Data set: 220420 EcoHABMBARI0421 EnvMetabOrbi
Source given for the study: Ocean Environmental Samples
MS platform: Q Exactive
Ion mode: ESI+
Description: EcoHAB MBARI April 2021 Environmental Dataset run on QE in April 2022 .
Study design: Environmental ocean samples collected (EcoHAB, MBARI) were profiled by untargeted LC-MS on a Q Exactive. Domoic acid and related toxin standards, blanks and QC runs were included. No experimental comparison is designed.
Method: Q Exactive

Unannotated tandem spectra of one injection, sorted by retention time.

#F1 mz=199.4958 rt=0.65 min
80.9481: 100
82.9451: 51
97.0762: 3
112.0751: 3
136.0011: 16
139.0864: 4
140.0706: 3
148.9967: 27
153.1022: 3
154.0117: 7
154.0971: 2
157.0977: 4
157.9389: 15
157.9968: 3
167.0072: 13
167.0919: 8
175.9496: 4
176.0074: 41
177.0085: 3
181.1321: 4
182.1175: 2
194.0177: 11

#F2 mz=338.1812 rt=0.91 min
83.0495: 12
85.0286: 16
86.0602: 12
87.0443: 11
88.0759: 51
98.0602: 32
100.0758: 10
101.0599: 12
110.0601: 10
112.0759: 37
114.0915: 13
118.0864: 54
129.0547: 10
132.1021: 30
142.0865: 23
144.1022: 11
156.1021: 16
160.0971: 85
174.1128: 79
192.1233: 17
320.1703: 30
338.1839: 100

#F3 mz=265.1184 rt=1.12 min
83.0493: 4
84.0446: 13
110.0601: 2
111.0443: 5
126.0551: 59
128.0707: 6
152.0706: 2
170.0814: 13
188.0919: 46
190.1230: 2
200.9733: 7
202.1074: 6
203.1185: 2
204.1019: 2
218.9840: 15
219.1136: 3
220.1179: 5
221.1291: 2
247.1081: 22
247.1440: 2
248.0914: 2
265.1204: 100

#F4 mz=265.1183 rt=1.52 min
84.0446: 19
111.0441: 4
126.0551: 93
128.0708: 6
170.0813: 19
188.0919: 100
218.9837: 3
219.1134: 4
220.1177: 4
221.1276: 3
229.0975: 2
247.1077: 15
247.1450: 4
248.0915: 3
265.1205: 91

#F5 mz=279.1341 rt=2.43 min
122.0713: 3
124.0760: 2
149.0236: 9
163.0868: 4
165.1136: 2
176.0836: 2
216.1018: 2
217.1339: 3
218.1173: 2
219.1148: 2
220.0978: 2
233.0954: 2
233.1290: 6
234.1129: 3
235.1443: 3
243.1123: 2
247.1078: 7
261.0875: 4
261.1238: 25
261.1600: 2
262.1068: 6
279.1363: 100

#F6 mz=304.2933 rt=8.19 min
93.0699: 7
95.0856: 4
104.0704: 4
109.1012: 4
119.0857: 4
121.1013: 4
197.1330: 4
227.1067: 8
240.2324: 6
241.1234: 10
241.1583: 4
241.2358: 36
242.2387: 42
243.2416: 100
258.1552: 5
269.1180: 6
269.1532: 7
286.1501: 6
286.1832: 5
287.1285: 7
287.1648: 12
304.2927: 23

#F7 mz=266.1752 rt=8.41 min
99.0801: 7
119.0853: 4
133.1007: 5
136.0753: 9
159.1166: 4
176.1065: 4
177.1142: 6
189.1268: 5
192.1370: 10
203.1417: 10
208.1687: 4
217.1217: 4
225.1486: 19
225.1951: 6
228.2316: 5
231.1385: 15
234.1491: 90
248.1665: 5
248.1988: 5
249.1083: 4
249.1485: 23
266.1737: 100

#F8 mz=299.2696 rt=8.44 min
95.0856: 5
105.0696: 2
107.0856: 2
109.1014: 4
135.0807: 2
157.1017: 2
171.1173: 3
173.0962: 2
183.1168: 2
185.1325: 3
197.1326: 2
198.1856: 3
211.1490: 2
225.1280: 3
238.2168: 3
239.1064: 3
239.1434: 3
253.1599: 4
267.1013: 2
281.1205: 2
281.1537: 5
299.2699: 100

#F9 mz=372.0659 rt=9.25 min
98.9843: 100
174.9924: 32
251.0004: 20
327.0085: 7

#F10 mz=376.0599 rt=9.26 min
98.9843: 100
100.9883: 2
174.9924: 12
176.9893: 21
252.9975: 14
254.9943: 7
331.0026: 8
359.1869: 2

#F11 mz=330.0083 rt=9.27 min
98.9842: 9
268.2638: 14
269.2670: 100

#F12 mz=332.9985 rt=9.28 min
98.9843: 100
100.9885: 7
176.9894: 16
254.9948: 3

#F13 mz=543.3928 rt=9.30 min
101.0599: 100
102.0010: 18
102.0632: 22
103.0047: 2
159.1018: 2
214.1262: 31
215.1296: 25
216.1213: 2

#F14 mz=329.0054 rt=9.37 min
98.9842: 100
174.9923: 11
176.9892: 5
268.2637: 37

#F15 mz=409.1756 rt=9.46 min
81.0701: 11
83.0494: 8
95.0492: 12
95.0857: 7
107.0853: 10
119.0856: 8
121.1012: 9
123.0806: 15
133.0648: 7
133.1014: 7
135.1166: 7
137.0964: 10
143.0854: 7
157.1019: 9
159.1168: 9
171.1167: 9
191.1069: 9
215.1068: 7
313.0718: 9
313.1011: 9
392.2134: 19
409.1758: 100

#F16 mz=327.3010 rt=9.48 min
98.9843: 100
174.9923: 17
251.0002: 3
309.1494: 2
327.3014: 20

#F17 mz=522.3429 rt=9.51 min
79.0543: 10
81.0702: 14
91.0544: 10
93.0701: 19
95.0857: 22
104.1071: 9
105.0699: 12
107.0852: 16
109.0651: 15
109.1014: 13
119.0858: 12
123.1175: 9
133.1013: 14
135.0805: 10
145.1015: 8
149.0966: 11
163.1112: 8
171.1172: 9
179.1075: 9
203.1063: 8
333.2371: 19
522.3382: 100

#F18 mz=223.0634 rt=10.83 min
91.8903: 54
118.0675: 38
149.0234: 35
167.0704: 37
181.1004: 38
208.1251: 94
223.0639: 100

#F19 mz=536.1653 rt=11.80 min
91.0575: 14
149.0450: 25
167.0557: 26
221.0849: 5
223.0639: 4
225.0430: 6
239.0950: 7
281.0512: 23
283.0301: 8
299.0620: 100
344.9767: 19
359.0292: 7
415.0367: 10
503.1066: 4
